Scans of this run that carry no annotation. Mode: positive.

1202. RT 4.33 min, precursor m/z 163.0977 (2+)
**over 20%** 54.034	55.055	57.070	81.045	89.060	101.096	122.071	135.080	163.098
**5 to 20%** 83.085	91.623	107.049	107.070	107.085	121.101	133.101	138.046	140.659

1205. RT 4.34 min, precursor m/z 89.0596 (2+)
**over 20%** 89.060
**5 to 20%** 58.029	71.069	72.044
**up to 5%** 50.539	53.486	55.482	57.475	61.406	63.109	66.662	75.250	83.934	90.913	97.758	107.511

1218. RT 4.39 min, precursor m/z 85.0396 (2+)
**over 20%** 85.040
**up to 5%** 67.054	68.050

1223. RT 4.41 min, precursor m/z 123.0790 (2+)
**over 20%** 82.053	123.080
**5 to 20%** 81.070
**up to 5%** 95.086

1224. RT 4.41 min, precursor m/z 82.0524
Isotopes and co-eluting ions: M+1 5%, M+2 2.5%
**over 20%** 52.622	53.660	66.318	66.637	68.989	75.368	80.308

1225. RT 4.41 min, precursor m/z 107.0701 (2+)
**over 20%** 66.034	79.054	89.060	91.054
**5 to 20%** 105.070	109.065	119.061
**up to 5%** 80.049

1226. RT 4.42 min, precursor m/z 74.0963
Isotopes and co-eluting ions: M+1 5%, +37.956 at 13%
**over 20%** 74.096
**up to 5%** 56.050

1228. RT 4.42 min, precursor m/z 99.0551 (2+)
**over 20%** 53.039	57.045	58.029	71.049	99.055
**5 to 20%** 55.054	56.050	57.034	58.065	67.054	69.070	72.044	79.054	81.033	81.070	82.048	82.065
**up to 5%** 58.053

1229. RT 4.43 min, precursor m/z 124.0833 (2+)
**over 20%** 124.087
**up to 5%** 82.053	83.024	83.056	83.060

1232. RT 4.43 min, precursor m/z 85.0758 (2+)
**over 20%** 67.054	68.050	85.076
**5 to 20%** 55.055	57.045	58.065

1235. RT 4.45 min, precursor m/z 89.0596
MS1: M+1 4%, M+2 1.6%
**over 20%** 72.044	89.060
**5 to 20%** 71.069
**up to 5%** 65.074

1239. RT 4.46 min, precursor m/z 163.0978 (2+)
**over 20%** 54.034	57.070	81.045	89.060	122.071	163.098
**5 to 20%** 55.055	82.052	101.096	107.070	107.086	121.101	135.080	136.087	140.082	145.101
**up to 5%** 105.070	107.049

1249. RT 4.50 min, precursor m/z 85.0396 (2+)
**over 20%** 85.040
**up to 5%** 58.065	67.054	68.050

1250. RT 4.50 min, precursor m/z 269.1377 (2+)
**over 20%** 123.080	139.003	165.091
**5 to 20%** 57.070	69.070	74.060	83.086	95.086	101.060	107.086	111.044	121.101	123.117	125.060	135.117	157.013	187.112	205.122

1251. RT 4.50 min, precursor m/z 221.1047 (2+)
**over 20%** 58.065	175.112	221.105
**5 to 20%** 120.057	121.061	140.143	160.089	174.104
**up to 5%** 80.026

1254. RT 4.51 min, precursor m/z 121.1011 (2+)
**over 20%** 93.070	105.070	121.101
**5 to 20%** 79.054	81.045	91.054	119.086	123.080	133.076
**up to 5%** 55.055	95.049	103.054	105.045	106.078

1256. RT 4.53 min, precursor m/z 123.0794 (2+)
**over 20%** 82.053	123.080
**5 to 20%** 81.070
**up to 5%** 67.054	95.086

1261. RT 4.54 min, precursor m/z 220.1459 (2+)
**over 20%** 80.026	120.057	220.146
**5 to 20%** 85.065	123.117	164.084
**up to 5%** 57.070

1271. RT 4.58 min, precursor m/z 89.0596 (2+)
**over 20%** 89.060
**5 to 20%** 58.029	71.069	72.044	76.423	77.783	90.880
**up to 5%** 51.350	71.300	72.662	105.146

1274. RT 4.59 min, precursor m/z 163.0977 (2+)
**over 20%** 54.034	55.055	57.070	81.045	89.060	101.096	122.071	163.098
**5 to 20%** 91.622	107.070	107.086	121.101	145.101
**up to 5%** 83.086	123.079	135.080	151.931	179.390

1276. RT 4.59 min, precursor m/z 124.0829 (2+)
**over 20%** 82.052	83.056	83.060
**5 to 20%** 73.704	83.024

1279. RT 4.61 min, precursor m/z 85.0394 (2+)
**over 20%** 85.040
**up to 5%** 57.045	67.054	68.050

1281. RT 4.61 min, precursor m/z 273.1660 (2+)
**over 20%** 273.167

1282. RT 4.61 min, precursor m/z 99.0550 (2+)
**over 20%** 57.045	58.029	99.055
**5 to 20%** 56.050	58.065	67.054	69.070	71.049	72.044	79.054	81.070	82.048	82.065
**up to 5%** 53.039	54.034	57.034	58.053	71.060

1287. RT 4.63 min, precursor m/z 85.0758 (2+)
**over 20%** 67.054	68.050	85.076
**5 to 20%** 56.050	57.045	58.065

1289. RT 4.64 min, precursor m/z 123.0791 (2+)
**over 20%** 82.053	123.080
**5 to 20%** 81.070	95.086
**up to 5%** 67.054

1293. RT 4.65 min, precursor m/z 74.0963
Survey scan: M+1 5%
**over 20%** 74.096
**up to 5%** 56.050

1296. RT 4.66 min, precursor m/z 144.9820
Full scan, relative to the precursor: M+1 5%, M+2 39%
**over 20%** 121.966
**5 to 20%** 62.929
**up to 5%** 89.060	103.955

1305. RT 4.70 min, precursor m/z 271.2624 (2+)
**over 20%** 55.055	57.070	69.070	71.086	83.085	85.101	97.101	103.075	117.091	271.263
**5 to 20%** 59.049	73.065	81.070	89.060	95.085	97.065	121.101	131.107

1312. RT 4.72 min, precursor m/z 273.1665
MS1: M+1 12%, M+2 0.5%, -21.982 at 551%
**over 20%** 273.167

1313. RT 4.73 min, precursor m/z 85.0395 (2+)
**over 20%** 85.040
**up to 5%** 67.054	68.050

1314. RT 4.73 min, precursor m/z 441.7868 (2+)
**over 20%** 81.070	84.081	123.117	159.065	184.133	184.170	202.107	216.123	284.185	284.683	285.182	334.727
**5 to 20%** 85.065	143.094	234.177	245.149	485.285	585.374

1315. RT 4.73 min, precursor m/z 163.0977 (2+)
**over 20%** 54.034	57.070	81.045	89.060	122.071	163.098
**5 to 20%** 55.055	82.053	101.096	136.087
**up to 5%** 83.085	107.070	107.086	123.079	140.082	145.101

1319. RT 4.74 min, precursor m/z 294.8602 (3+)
**over 20%** 81.070	85.065	123.117	143.094	184.133	202.107	216.123	245.149	250.154	302.196
**5 to 20%** 84.081	114.565	133.065	143.596	145.050	159.065	162.076	227.139

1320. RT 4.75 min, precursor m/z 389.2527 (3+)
**over 20%** 81.070	84.081	123.117	143.094	184.133	184.170	202.107	216.123	245.149	284.185	284.683	285.182
**5 to 20%** 145.050	159.065	250.154	324.216	334.727	485.286

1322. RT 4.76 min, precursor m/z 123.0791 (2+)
**over 20%** 82.053	123.080

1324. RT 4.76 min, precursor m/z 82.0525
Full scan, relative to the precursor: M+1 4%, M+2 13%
**over 20%** 61.235	68.582	69.713

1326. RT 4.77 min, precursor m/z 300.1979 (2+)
**over 20%** 57.070	85.065	123.117	143.094	159.065	193.138	202.107	216.123	245.149	250.154
**5 to 20%** 81.070	99.044	115.039	165.107	184.133	227.139	302.195	459.270

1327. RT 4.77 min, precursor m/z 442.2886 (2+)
**over 20%** 81.070	84.081	123.117	159.065	184.133	184.170	202.107	216.123	284.185	284.683	285.184	334.727
**5 to 20%** 85.065	143.094	217.126	245.149	335.229	485.286

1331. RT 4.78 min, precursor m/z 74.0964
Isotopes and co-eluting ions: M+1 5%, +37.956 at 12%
**over 20%** 74.096
**up to 5%** 56.050

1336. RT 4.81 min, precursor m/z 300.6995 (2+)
**over 20%** 57.070	85.065	123.117	143.094	143.596	159.065	193.139	202.107	216.123	245.149	250.154
**5 to 20%** 81.070	165.107	184.133	217.126	227.139	250.656	459.270

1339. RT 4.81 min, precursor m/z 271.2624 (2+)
**over 20%** 55.055	57.070	69.070	71.086	83.085	85.101	97.101	103.075	117.091	271.263
**5 to 20%** 59.049	73.065	81.070	89.060	95.085	97.065	121.101	131.107

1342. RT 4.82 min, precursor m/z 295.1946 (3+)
**over 20%** 81.070	103.075	123.117	143.094	202.107	216.123	245.149
**5 to 20%** 85.065	101.060	102.091	114.565	143.596	145.050	159.065	184.133	193.139	250.154	302.196

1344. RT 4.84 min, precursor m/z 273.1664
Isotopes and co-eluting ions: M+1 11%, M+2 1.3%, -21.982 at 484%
**over 20%** 273.167

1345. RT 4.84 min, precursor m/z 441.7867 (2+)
**over 20%** 102.091	123.117	202.107	216.123	284.185	284.683
**5 to 20%** 62.060	81.070	84.081	115.039	159.065	184.133	184.170	234.177	285.181	334.727	485.286	585.375

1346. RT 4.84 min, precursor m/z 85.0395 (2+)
**over 20%** 85.040
**up to 5%** 57.045	58.065	67.054	68.050

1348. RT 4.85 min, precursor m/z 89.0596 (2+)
**over 20%** 72.044	89.060
**5 to 20%** 58.029	71.069
**up to 5%** 55.318	55.693	57.462	60.372	66.528	84.815	98.579	103.734

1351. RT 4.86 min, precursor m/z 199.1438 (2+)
**over 20%** 113.083	124.125	128.107	136.112	154.123
**5 to 20%** 58.065	70.065	81.070	96.081	98.060	109.101	112.076	121.101	126.091	153.139	169.146	199.144
**up to 5%** 110.096

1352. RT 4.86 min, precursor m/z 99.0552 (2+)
**over 20%** 57.045	58.029	99.055
**5 to 20%** 56.050	58.065	71.049	72.044	81.070	82.048	82.065
**up to 5%** 53.039	55.018	55.055	58.053	71.060	79.054	82.042

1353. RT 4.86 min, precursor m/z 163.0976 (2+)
**over 20%** 54.034	81.045	122.071	163.098
**5 to 20%** 55.055	57.070	82.052	89.060	122.047	136.087
**up to 5%** 107.070	123.079	140.082

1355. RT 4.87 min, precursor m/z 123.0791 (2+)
**over 20%** 82.053	123.080

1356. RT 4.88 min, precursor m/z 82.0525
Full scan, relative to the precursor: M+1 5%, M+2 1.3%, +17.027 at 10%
**over 20%** 53.062	54.034	55.037	82.053
**5 to 20%** 50.035	69.997

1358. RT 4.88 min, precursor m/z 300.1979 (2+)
**over 20%** 57.070	81.070	85.065	102.091	123.117	143.094	159.065	193.139	202.107	216.123	245.149	250.154
**5 to 20%** 84.081	114.565	184.133	227.139	302.196	345.238

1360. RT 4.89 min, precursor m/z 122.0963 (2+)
**over 20%** 122.096
**up to 5%** 54.034	81.045

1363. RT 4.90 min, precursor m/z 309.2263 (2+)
**over 20%** 59.049
**5 to 20%** 57.034	117.091	123.117	202.107
**up to 5%** 81.070	165.107

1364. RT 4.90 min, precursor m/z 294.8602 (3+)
**over 20%** 81.070	102.091	123.117	143.094	193.139	202.107	216.123	302.196
**5 to 20%** 62.060	84.081	103.075	145.050	159.065	164.610	245.149	250.154	324.216	345.238

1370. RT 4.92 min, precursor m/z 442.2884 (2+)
**over 20%** 102.091	123.117	202.107	216.123
**5 to 20%** 62.060	81.070	84.081	103.095	124.120	128.107	159.065	217.126	234.177	284.185	334.727	485.286
**up to 5%** 115.039	335.229

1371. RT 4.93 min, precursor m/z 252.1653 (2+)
**over 20%** 59.049	60.053	80.026	102.091	120.057	123.117
**5 to 20%** 62.060	81.070
**up to 5%** 57.034	63.000	85.065	103.095	124.120	128.107	146.073

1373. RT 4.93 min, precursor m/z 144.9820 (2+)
**over 20%** 121.966
**5 to 20%** 62.929
**up to 5%** 57.070	89.060	103.955

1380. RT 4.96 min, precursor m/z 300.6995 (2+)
**over 20%** 62.060	102.091	123.117	193.138	202.107	216.123
**5 to 20%** 81.070	84.081	99.044	103.095	115.039	124.120	159.065	193.640	203.111	217.126	324.216	416.227

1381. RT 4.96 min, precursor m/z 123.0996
**over 20%** 82.053	123.100
**5 to 20%** 81.070
**up to 5%** 95.086

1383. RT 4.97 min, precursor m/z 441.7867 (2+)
**over 20%** 102.091	123.117	202.107	216.123
**5 to 20%** 62.060	81.070	84.081	159.065	234.177	284.185	285.180	334.727	485.286	585.374
**up to 5%** 128.107	193.139	385.269	699.403

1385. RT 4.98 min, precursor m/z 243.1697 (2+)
**over 20%** 56.050	58.065	81.070	82.065	99.092	112.076	116.071	123.117	138.128	183.149
**5 to 20%** 89.060	93.070	96.081	121.101	126.091	155.154	168.138	243.174

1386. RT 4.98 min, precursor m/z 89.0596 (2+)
**over 20%** 89.060
**5 to 20%** 58.029	71.069	72.044
**up to 5%** 54.106	55.251	64.242	65.688	68.476	71.049	90.629	97.534

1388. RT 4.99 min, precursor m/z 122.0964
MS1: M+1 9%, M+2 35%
**over 20%** 122.096
**up to 5%** 122.071

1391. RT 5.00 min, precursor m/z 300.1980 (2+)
**over 20%** 62.060	102.091	123.117	193.138	202.107	216.123	302.196
**5 to 20%** 81.070	84.081	99.044	115.039	159.065	193.640	324.216	416.227
**up to 5%** 128.107	217.126	345.238

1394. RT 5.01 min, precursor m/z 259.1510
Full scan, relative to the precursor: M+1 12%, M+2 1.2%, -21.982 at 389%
**over 20%** 259.151

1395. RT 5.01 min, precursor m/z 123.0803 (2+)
**over 20%** 82.053	123.080
**5 to 20%** 81.070	95.085
**up to 5%** 67.054

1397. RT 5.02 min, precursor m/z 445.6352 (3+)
**over 20%** 123.117	184.133	184.170	202.107	234.177	245.149	284.185	284.683	285.182	334.727	485.285	585.374
**5 to 20%** 143.094	264.667	302.196	327.227	385.269	528.328

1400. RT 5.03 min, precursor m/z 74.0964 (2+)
**over 20%** 74.096
**up to 5%** 56.050	57.034

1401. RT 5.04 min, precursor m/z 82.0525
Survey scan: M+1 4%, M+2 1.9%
**over 20%** 55.037	67.029	82.052
**5 to 20%** 65.097	66.008

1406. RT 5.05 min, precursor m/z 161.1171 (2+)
**over 20%** 59.049
**5 to 20%** 79.029	93.045	101.060	103.075	120.056
**up to 5%** 57.034	68.050	121.063

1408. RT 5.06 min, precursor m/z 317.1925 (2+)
**over 20%** 102.091	317.193
**5 to 20%** 103.095	123.117	124.120
**up to 5%** 62.060	81.070	115.039	128.107	216.123	217.126

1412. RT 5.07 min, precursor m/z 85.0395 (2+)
**over 20%** 85.040
**5 to 20%** 67.054	68.050
**up to 5%** 55.054	56.543	57.045	57.430	57.895	57.930	58.065	61.227	64.795	65.039	65.225	69.254	79.856	102.701

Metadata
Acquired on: Thermo Exactive Plus Orbitrap
Method: HILIC, positive mode
Run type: blank
Title: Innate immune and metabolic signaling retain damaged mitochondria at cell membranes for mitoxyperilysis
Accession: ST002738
